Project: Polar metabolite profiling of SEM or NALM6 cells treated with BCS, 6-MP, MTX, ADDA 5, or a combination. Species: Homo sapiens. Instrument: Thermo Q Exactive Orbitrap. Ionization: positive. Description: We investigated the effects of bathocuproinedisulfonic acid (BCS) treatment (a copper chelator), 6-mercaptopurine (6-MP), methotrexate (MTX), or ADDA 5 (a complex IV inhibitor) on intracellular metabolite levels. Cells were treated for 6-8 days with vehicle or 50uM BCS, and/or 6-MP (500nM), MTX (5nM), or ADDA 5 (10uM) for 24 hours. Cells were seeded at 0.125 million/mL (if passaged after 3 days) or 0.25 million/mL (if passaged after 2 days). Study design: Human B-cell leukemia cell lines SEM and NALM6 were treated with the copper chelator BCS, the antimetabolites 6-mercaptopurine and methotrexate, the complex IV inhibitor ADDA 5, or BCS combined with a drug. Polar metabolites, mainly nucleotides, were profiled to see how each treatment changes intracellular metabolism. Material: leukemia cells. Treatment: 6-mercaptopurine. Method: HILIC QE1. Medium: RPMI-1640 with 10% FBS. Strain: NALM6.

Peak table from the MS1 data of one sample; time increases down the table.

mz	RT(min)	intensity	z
442.036	2.54	1.5e5	-
414.005	2.54	1.2e5	-
201.086	2.57	9.3e5	-
168.088	2.57	8.5e5	-
124.124	2.57	4.9e5	-
135.055	2.57	4.7e5	-
193.077	2.57	3.2e5	-
340.144	2.60	6.8e5	-
167.091	2.60	6.3e5	-
167.138	2.60	3.8e5	-
160.075	2.60	2.9e5	-
127.086	2.60	2.7e5	-
410.373	2.60	2.6e5	-
428.384	2.60	2.3e5	-
75.100	2.60	1.7e5	-
172.096	2.60	1.7e5	-
213.058	2.60	1.5e5	-
208.071	2.65	1.7e5	-
128.034	2.65	1.6e5	-
111.066	2.68	8.9e5	-
139.073	2.68	7.9e5	-
112.050	2.68	7.8e5	-
163.097	2.68	6.3e5	-
99.074	2.68	5.8e5	-
114.066	2.68	5.5e5	-
76.039	2.68	4.7e5	-
137.082	2.68	4.2e5	-
475.073	2.68	4.2e5	-
155.092	2.68	3.8e5	-
277.129	2.68	2.4e5	-
181.026	2.68	1.9e5	-
120.044	2.68	1.9e5	-
161.082	2.68	1.2e5	-
283.092	2.70	8.3e5	-
130.086	2.70	6.8e5	-
138.091	2.70	6.5e5	-
351.064	2.70	5.1e5	-
89.059	2.70	4.1e5	-
418.023	2.70	3.0e5	-
192.076	2.70	2.6e5	-
254.107	2.70	2.5e5	-
370.168	2.70	2.3e5	-
127.050	2.70	2.1e5	-
223.107	2.70	2.1e5	-
115.050	2.70	2.0e5	-
219.124	2.70	2.0e5	-
467.122	2.70	1.7e5	-
140.034	2.70	1.6e5	-
356.145	2.70	1.3e5	-
161.071	2.70	1.3e5	-
229.070	2.73	6.5e5	-
324.064	2.73	4.5e5	-
386.162	2.73	2.2e5	-
148.060	2.73	1.5e5	-
246.169	2.78	8.1e5	-
208.154	2.78	5.5e5	-
154.097	2.78	5.3e5	-
278.074	2.78	4.6e5	-
438.220	2.78	4.3e5	-
659.074	2.78	4.3e5	-
307.038	2.78	4.1e5	-
237.086	2.78	3.4e5	-
364.059	2.78	2.7e5	-
267.116	2.78	2.3e5	-
203.081	2.78	2.2e5	-
465.075	2.78	1.7e5	-
104.070	2.78	1.7e5	-
412.389	2.78	1.6e5	-
270.096	2.81	3.2e5	-
124.077	2.84	8.4e5	-
124.123	2.84	8.2e5	-
72.068	2.84	7.2e5	-
138.066	2.84	6.9e5	-
99.055	2.84	6.1e5	-
149.082	2.84	5.0e5	-
182.092	2.84	4.4e5	-
196.119	2.84	3.9e5	-
178.108	2.84	3.1e5	-
159.112	2.84	2.5e5	-
85.076	2.84	2.5e5	-
207.124	2.84	2.3e5	-
212.102	2.86	9.3e5	-
443.092	2.86	8.8e5	-
327.118	2.86	8.6e5	-
371.108	2.86	6.6e5	-
220.071	2.86	6.4e5	-
341.043	2.86	5.6e5	-
239.102	2.86	5.5e5	-
299.087	2.86	5.2e5	-
355.063	2.86	5.0e5	-
170.044	2.86	4.6e5	-
280.128	2.86	4.6e5	-
281.113	2.86	4.3e5	-
468.107	2.86	4.2e5	-
226.070	2.86	3.8e5	-
190.061	2.86	3.8e5	-
209.092	2.86	3.2e5	-
210.087	2.86	3.0e5	-
349.095	2.86	2.9e5	-
631.078	2.86	2.6e5	-
